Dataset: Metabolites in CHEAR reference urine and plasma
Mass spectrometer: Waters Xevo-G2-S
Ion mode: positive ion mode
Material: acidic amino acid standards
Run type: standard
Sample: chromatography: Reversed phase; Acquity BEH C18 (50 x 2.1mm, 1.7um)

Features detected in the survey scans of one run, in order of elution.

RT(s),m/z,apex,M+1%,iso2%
505,560.260,8.8e1,-,-
505,1179.511,8.5e1,-,-
505,609.179,7.1e1,-,-
505,192.039,4.9e1,-,-
507,273.029,9.4e2,-,-
507,1134.533,5.5e2,-,-
507,600.235,4.5e2,-,-
507,191.046,4.0e2,-,-
507,1111.397,2.5e2,-,-
507,280.092,2.3e2,-,-
507,155.071,1.9e2,-,-
507,128.061,1.5e2,-,-
507,1150.473,1.3e2,-,-
507,115.052,1.1e2,-,-
507,1134.456,1.0e2,-,-
507,556.970,7.8e1,-,-
508,297.616,1.3e3,-,-
508,397.183,4.9e2,-,-
508,601.248,2.7e2,-,-
508,425.201,2.2e2,-,-
508,1135.510,2.2e2,-,-
508,137.988,8.9e1,-,-
508,103.056,7.2e1,-,-
509,1133.543,1.0e3,59,-
509,556.156,9.8e2,38,-
509,600.252,7.0e2,-,-
509,273.042,6.8e2,-,-
509,580.264,4.5e2,-,-
509,425.180,2.8e2,-,-
509,1149.490,2.8e2,-,-
509,556.443,1.5e2,-,-
509,582.747,1.5e2,-,-
509,627.298,1.3e2,-,-
509,426.190,1.1e2,-,-
509,1156.564,7.9e1,-,-
509,852.858,7.3e1,-,-
510,559.276,8.3e2,-,-
510,297.629,6.3e2,-,-
510,580.245,4.0e2,-,-
510,575.271,2.5e2,-,-
510,594.204,2.1e2,-,-
510,1178.460,1.9e2,-,-
510,556.048,1.3e2,159,-
510,1164.498,1.2e2,-,-
510,279.131,1.1e2,-,-
510,99.530,1.0e2,-,-
511,1113.587,1.4e3,17,-
511,557.197,7.7e2,-,-
511,1134.511,6.0e2,-,-
511,594.216,4.8e2,-,-
511,1177.487,3.6e2,-,-
511,578.177,3.6e2,-,-
511,172.116,2.5e2,-,-
511,271.975,2.3e2,-,-
511,425.163,2.1e2,-,-
511,149.022,2.1e2,-,-
511,1171.485,1.4e2,-,-
511,557.110,1.3e2,-,-
511,398.175,1.2e2,-,-
511,555.987,9.9e1,-,-
511,1111.203,8.1e1,-,-
512,149.015,2.2e2,-,-
512,279.149,1.8e2,-,-
512,575.222,1.7e2,-,-
512,128.066,1.3e2,-,-
513,273.032,9.6e2,-,-
513,254.998,5.5e2,-,-
513,1133.581,2.7e2,-,-
513,1178.505,1.7e2,-,-
513,1150.539,1.4e2,-,-
513,192.053,8.8e1,-,-
514,1134.588,3.3e2,-,-
514,1135.494,2.2e2,-,-
514,269.953,2.0e2,-,-
514,582.734,1.9e2,-,-
514,1164.437,1.3e2,-,-
515,1133.516,1.0e3,-,-
515,257.001,7.0e2,-,-
515,269.980,5.5e2,-,-
515,1114.566,4.7e2,-,-
515,539.263,2.4e2,-,-
515,853.394,1.6e2,-,-
515,426.176,1.6e2,-,-
515,136.081,1.3e2,-,-
515,298.630,1.3e2,-,-
515,1151.491,9.7e1,-,-
516,594.229,8.5e2,-,-
516,1134.538,7.0e2,84,-
516,578.210,6.4e2,-,-
516,257.012,5.6e2,-,-
516,271.004,4.1e2,-,-
516,1113.613,3.8e2,-,-
516,595.243,2.6e2,-,-
516,1113.451,2.1e2,-,-
516,559.233,1.7e2,-,-
516,199.177,1.6e2,-,-
516,1164.473,1.3e2,-,-
516,455.234,1.1e2,-,-
516,609.190,8.5e1,-,-
516,151.016,5.7e1,-,-
517,575.252,5.4e2,-,-
517,191.055,3.7e2,-,-
517,601.262,1.8e2,-,-
518,557.135,3.2e2,-,-
518,393.213,2.4e2,-,-
518,279.110,2.1e2,-,-
518,583.248,1.1e2,-,-
518,170.098,9.3e1,-,-
519,594.219,6.5e2,-,-
519,298.109,4.6e2,-,-
519,575.205,3.2e2,-,-
519,1114.548,3.1e2,-,-
519,556.075,2.3e2,-,-
519,397.161,2.2e2,-,-
519,1177.463,2.1e2,-,-
519,1150.468,1.4e2,-,-
520,579.283,5.4e2,56,-
520,600.232,4.7e2,-,-
520,1113.484,4.1e2,-,-
520,556.098,2.2e2,-,-
520,1156.515,9.3e1,-,-
521,556.193,1.3e3,-,-
521,557.188,9.0e2,-,-
521,558.242,5.1e2,-,-
521,578.207,4.4e2,-,-
521,1133.476,2.3e2,-,-
521,1165.449,1.1e2,-,-
521,190.041,1.1e2,-,-
521,465.179,8.6e1,-,-
521,560.276,6.1e1,-,-
522,297.610,8.3e2,-,-
522,397.183,5.9e2,37,-
522,538.256,2.3e2,-,-
522,576.251,2.2e2,-,-
522,136.075,1.8e2,-,-
522,426.174,1.8e2,-,-
522,1157.532,1.2e2,-,-
522,1166.494,1.0e2,-,-
523,279.095,8.9e2,14,-
523,172.112,3.3e2,-,-
523,274.040,2.7e2,-,-
523,254.978,2.4e2,-,-
523,155.071,2.0e2,-,-
523,156.078,1.5e2,-,-
523,279.141,1.2e2,-,-
523,538.292,8.9e1,-,-
524,556.145,6.1e2,-,-
524,600.267,2.1e2,-,-
524,1112.656,1.6e2,-,-
524,556.021,1.5e2,-,-
524,557.090,1.0e2,-,-
524,272.066,8.9e1,-,-
526,257.014,5.5e2,-,-
526,556.362,2.5e2,-,-
526,270.997,1.9e2,-,-
526,191.039,1.7e2,-,-
526,595.238,1.4e2,-,-
527,1111.602,8.4e2,-,-
528,579.225,3.7e2,-,-
528,1156.499,1.6e2,-,-
528,1134.448,1.1e2,-,-
529,1112.483,6.4e2,-,-
529,298.117,6.3e2,-,-
531,556.354,3.2e2,42,-
531,155.079,1.1e2,-,-
531,156.075,8.0e1,-,-
532,269.981,3.7e2,-,-
532,191.046,2.8e2,-,-
532,425.170,2.6e2,-,-
532,580.235,2.0e2,-,-
532,601.229,1.3e2,-,-
532,539.273,9.8e1,-,-
533,579.278,8.7e2,16,-
533,256.999,4.3e2,-,-
533,1113.499,3.4e2,-,-
533,600.242,3.2e2,-,-
533,273.016,2.9e2,-,-
533,298.105,2.3e2,-,-
533,575.745,1.9e2,-,-
533,1114.483,1.5e2,-,-
533,1177.536,1.5e2,-,-
533,556.072,1.4e2,-,-
534,594.228,4.0e2,-,-
534,172.119,1.8e2,-,-
534,393.215,1.4e2,-,-
534,1150.499,1.4e2,-,-
534,149.081,5.4e1,-,-
535,557.206,9.0e2,-,-
535,1177.472,3.6e2,-,-
535,575.221,1.3e2,-,-
536,1112.613,5.7e2,-,-
536,336.189,1.3e2,-,-
536,170.094,1.1e2,-,-
536,1165.488,7.0e1,-,-
537,1111.403,4.1e2,-,-
537,538.263,2.6e2,-,-
537,256.007,2.4e2,-,-
537,576.241,1.9e2,-,-
537,575.763,1.9e2,66,-
537,1149.539,1.3e2,-,-
537,539.250,1.0e2,-,-
537,595.250,8.0e1,-,-
538,580.244,3.2e2,-,-
538,1149.491,2.4e2,-,-
538,1111.354,2.1e2,-,-
538,280.100,1.2e2,-,-
538,538.243,1.1e2,-,-
539,190.046,6.9e1,-,-
540,556.166,9.1e2,52,-
540,298.125,4.3e2,-,-
540,274.046,2.3e2,-,-
540,583.239,2.0e2,-,-
540,335.115,1.0e2,-,-
540,157.088,9.2e1,-,-
541,279.086,8.9e2,-,-
541,1133.505,8.4e2,31,-
541,558.234,4.2e2,-,-
541,558.215,3.6e2,-,-
541,1135.521,3.4e2,-,-
541,556.104,2.7e2,-,-
541,559.309,2.5e2,-,-
541,1178.476,2.2e2,-,-
542,273.030,8.7e2,-,-
542,425.179,4.4e2,-,-
542,600.223,4.0e2,-,-
542,539.260,1.4e2,-,-
542,595.203,1.2e2,-,-
542,298.088,9.1e1,-,-
542,171.155,8.7e1,-,-
543,575.255,5.9e2,-,-
543,594.215,5.8e2,-,-
543,425.174,4.9e2,-,-
543,1156.502,2.7e2,-,-
543,256.025,2.7e2,-,-
543,279.116,2.4e2,-,-
543,298.131,2.3e2,-,-
543,271.981,2.1e2,-,-
543,102.036,1.9e2,-,-
543,1133.601,1.8e2,-,-
543,97.991,1.6e2,-,-
543,1114.597,1.5e2,-,-
543,555.928,9.4e1,-,-
543,579.184,8.3e1,-,-
544,397.184,6.0e2,-,-
544,425.200,2.9e2,-,-
544,582.730,2.2e2,-,-
544,398.194,2.1e2,-,-
544,136.073,2.0e2,-,-
544,1115.555,1.9e2,-,-
544,278.648,1.9e2,-,-
544,1150.475,1.9e2,90,-
544,539.272,1.8e2,-,-
544,120.079,1.8e2,-,-
544,556.057,1.7e2,-,-
544,1112.394,1.5e2,-,-
544,258.011,1.4e2,-,-
544,578.327,1.4e2,-,-
544,146.062,1.3e2,-,-
544,125.992,1.2e2,-,-
544,269.929,9.7e1,-,-
545,1133.523,1.3e3,-,-
545,274.027,5.8e2,-,-
545,594.233,5.4e2,-,-
545,1134.583,3.6e2,-,-
545,557.155,3.6e2,-,-
545,557.355,3.0e2,-,-
545,269.970,2.8e2,-,-
545,600.273,2.5e2,-,-
545,1133.462,2.1e2,84,-
545,149.020,1.9e2,-,-
545,125.986,1.7e2,-,-
545,398.182,1.6e2,-,-
545,582.717,1.6e2,-,-
545,115.056,1.4e2,-,-
545,594.265,1.4e2,-,-
545,1151.520,1.3e2,-,-
545,1177.549,1.2e2,-,-
545,1157.535,7.5e1,-,-
546,580.261,5.9e2,-,-
546,559.248,1.7e2,-,-
546,1149.453,1.3e2,-,-
546,255.636,8.0e1,-,-
547,600.233,7.1e2,-,-
547,269.990,6.9e2,-,-
547,257.002,5.0e2,-,-
547,575.237,5.0e2,55,-
547,1135.504,2.4e2,-,-
547,1115.532,1.2e2,-,-
547,269.938,1.1e2,-,-
547,539.224,5.0e1,-,-
549,556.172,1.7e3,-,-
549,154.063,5.6e2,-,-
549,600.251,4.8e2,46,-
549,256.009,4.1e2,-,-
549,575.768,2.1e2,-,-
549,269.949,1.6e2,-,-
549,583.225,1.5e2,-,-
549,594.175,1.4e2,-,-
549,128.062,1.4e2,-,-
549,1171.488,1.3e2,-,-
549,1171.454,6.0e1,-,-
550,558.241,7.5e2,-,-
550,556.128,5.2e2,-,-
550,154.068,4.7e2,-,-
550,556.095,4.5e2,-,-
550,425.189,2.7e2,-,-
550,1177.535,2.2e2,-,-
551,1134.513,7.0e2,-,-
551,425.178,6.0e2,-,-
551,575.274,3.7e2,-,-
551,193.044,2.8e2,-,-
551,1113.449,2.7e2,-,-
551,136.076,2.6e2,-,-
551,290.621,2.0e2,-,-
551,86.097,1.3e2,-,-
551,190.042,1.0e2,-,-
552,575.253,9.0e2,-,-
552,1134.550,8.7e2,28,-
552,559.291,6.2e2,-,-
552,594.249,5.1e2,33,-
552,172.110,3.3e2,-,-
552,583.251,1.7e2,-,-
552,1165.460,1.5e2,48,-
552,1179.490,1.5e2,-,-
552,609.186,1.4e2,-,-
552,1164.431,1.4e2,-,-
552,154.052,1.3e2,-,-
552,1111.698,1.1e2,-,-
552,168.084,9.4e1,-,-
552,1136.528,9.0e1,-,-
552,1131.006,8.9e1,-,-
553,538.260,4.1e2,-,-
553,1155.519,3.2e2,-,-
553,273.050,3.0e2,-,-
553,393.222,1.7e2,-,-
553,199.189,1.0e2,-,-
553,570.282,9.8e1,-,-
553,568.751,9.1e1,-,-
553,558.154,7.4e1,-,-
554,1114.553,5.8e2,-,-
554,575.748,5.7e2,-,-
554,556.357,5.1e2,-,-
554,1178.503,3.1e2,-,-
554,271.976,1.5e2,-,-
554,1156.548,1.5e2,-,-
554,1178.530,1.4e2,-,-
554,255.635,7.6e1,-,-
555,279.094,8.8e2,-,-
555,191.049,4.0e2,-,-
555,199.178,2.9e2,-,-
555,156.079,1.8e2,-,-
555,335.130,1.4e2,-,-
555,191.058,1.4e2,-,-
555,602.238,1.1e2,-,-
555,99.529,9.4e1,-,-
556,579.247,1.6e3,-,-
556,1113.579,1.5e3,-,-
556,557.214,1.0e3,-,-
556,1111.440,6.6e2,-,-
556,257.011,6.5e2,-,-
556,557.171,5.6e2,-,-
556,1134.526,5.6e2,-,-
556,1113.490,5.1e2,-,-
556,1149.539,2.0e2,76,-
556,1150.496,2.0e2,-,-
557,274.035,3.1e2,-,-
557,90.525,2.2e2,-,-
558,575.745,3.7e2,-,-
559,556.153,1.2e3,22,-
559,1164.451,3.2e2,29,-
559,1111.382,2.3e2,-,-
559,594.181,1.6e2,-,-
559,1177.545,1.6e2,-,-
559,1171.517,8.8e1,-,-
560,556.363,2.9e2,-,-
560,559.264,2.7e2,-,-
560,1155.497,2.6e2,-,-
560,279.110,2.1e2,-,-
560,336.194,9.2e1,-,-
561,1111.462,1.1e3,47,-
561,575.762,3.5e2,-,-
561,199.182,2.5e2,-,-
561,557.129,2.3e2,-,-
561,1149.465,2.1e2,-,-
561,578.167,2.1e2,-,-
561,1155.546,2.1e2,-,-
561,254.986,2.1e2,-,-
561,1178.490,2.1e2,-,-
561,1151.499,2.0e2,-,-
561,1164.483,1.8e2,-,-
561,269.958,1.4e2,-,-
561,398.183,1.4e2,-,-
561,555.943,1.1e2,-,-
561,125.982,9.0e1,-,-
563,397.201,2.6e2,-,-
563,425.197,2.2e2,-,-
563,271.985,1.8e2,-,-
563,1134.486,1.5e2,-,-
563,193.049,1.4e2,-,-
563,1177.449,1.4e2,-,-
